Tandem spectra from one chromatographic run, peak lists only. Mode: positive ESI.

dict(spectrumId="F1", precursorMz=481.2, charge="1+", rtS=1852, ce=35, mz=np.array([277.1, 278.2, 284.1, 285.2, 319.2, 320.2]), y=np.array([3, 5, 2, 2, 55, 100]))

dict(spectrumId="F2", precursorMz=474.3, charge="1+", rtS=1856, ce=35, mz=np.array([228.0, 247.1, 282.0, 299.1, 318.1, 327.0, 456.2]), y=np.array([15, 14, 4, 25, 5, 100, 10]))

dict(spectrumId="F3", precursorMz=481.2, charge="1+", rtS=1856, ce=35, mz=np.array([277.2, 284.1, 319.1]), y=np.array([5, 3, 100]))

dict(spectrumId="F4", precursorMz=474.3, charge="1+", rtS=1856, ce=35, mz=np.array([227.1, 228.0, 229.1, 247.0, 248.2, 281.9, 283.1, 299.0, 300.1, 318.0, 319.2, 327.0, 328.1, 429.6, 439.5, 456.5, 457.3, 465.9]), y=np.array([3, 11, 9, 11, 6, 2, 3, 12, 21, 3, 7, 51, 100, 3, 2, 3, 14, 5]))

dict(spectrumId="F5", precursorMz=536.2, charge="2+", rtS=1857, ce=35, mz=np.array([245.1, 275.3, 295.1, 340.9, 374.0, 375.4, 389.2, 396.4, 405.4, 414.3, 432.4, 448.9, 453.9, 462.8, 471.7, 472.3, 515.2, 518.4, 527.4, 569.2, 640.1, 679.5, 698.3, 759.1, 777.2, 778.3, 924.2, 942.3]), y=np.array([8, 4, 11, 3, 4, 3, 3, 7, 29, 17, 14, 32, 3, 40, 43, 20, 4, 27, 100, 12, 11, 3, 13, 4, 44, 11, 3, 3]))

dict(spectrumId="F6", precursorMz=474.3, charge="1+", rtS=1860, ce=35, mz=np.array([228.0, 247.1, 282.2, 299.0, 318.2, 327.0, 456.2]), y=np.array([13, 11, 3, 21, 5, 100, 9]))

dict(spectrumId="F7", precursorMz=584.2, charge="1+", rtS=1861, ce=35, mz=np.array([325.1, 436.1, 437.2, 454.1, 455.1, 509.2, 566.2]), y=np.array([100, 10, 4, 72, 4, 2, 13]))

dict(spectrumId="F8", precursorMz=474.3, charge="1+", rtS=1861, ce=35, mz=np.array([147.9, 227.3, 228.1, 229.1, 247.1, 248.2, 249.1, 263.0, 281.1, 283.1, 299.1, 300.1, 318.0, 319.1, 327.1, 328.1, 342.1, 359.9, 394.2, 411.5, 440.4, 457.4, 465.8]), y=np.array([3, 3, 8, 9, 7, 8, 4, 2, 4, 4, 18, 20, 5, 7, 44, 100, 2, 2, 3, 2, 3, 19, 4]))

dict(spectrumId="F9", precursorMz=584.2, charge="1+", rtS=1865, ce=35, mz=np.array([325.1, 436.2, 437.2, 454.2, 455.2, 566.3]), y=np.array([100, 8, 4, 74, 4, 9]))

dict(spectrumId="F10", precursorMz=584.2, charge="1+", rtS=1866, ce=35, mz=np.array([325.1, 326.1, 436.1, 437.2, 454.2, 455.2, 566.2, 567.2]), y=np.array([100, 14, 7, 6, 90, 17, 11, 3]))

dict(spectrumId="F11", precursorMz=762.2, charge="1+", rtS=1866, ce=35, mz=np.array([471.1, 525.1, 600.1, 633.1, 687.1, 726.2, 744.2]), y=np.array([35, 5, 100, 6, 3, 3, 3]))

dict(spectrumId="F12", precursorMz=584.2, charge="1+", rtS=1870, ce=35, mz=np.array([325.1, 436.1, 437.2, 454.1, 455.1, 566.2]), y=np.array([100, 8, 5, 77, 5, 10]))

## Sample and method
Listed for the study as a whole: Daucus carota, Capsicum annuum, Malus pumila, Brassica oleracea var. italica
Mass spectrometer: LTQ-FT (Thermo Fisher Scientific)
This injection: organism: Brassica oleracea var. italica; isolate: KDRI2022_SE62_KP002; tissue: stalk and floret
Dataset: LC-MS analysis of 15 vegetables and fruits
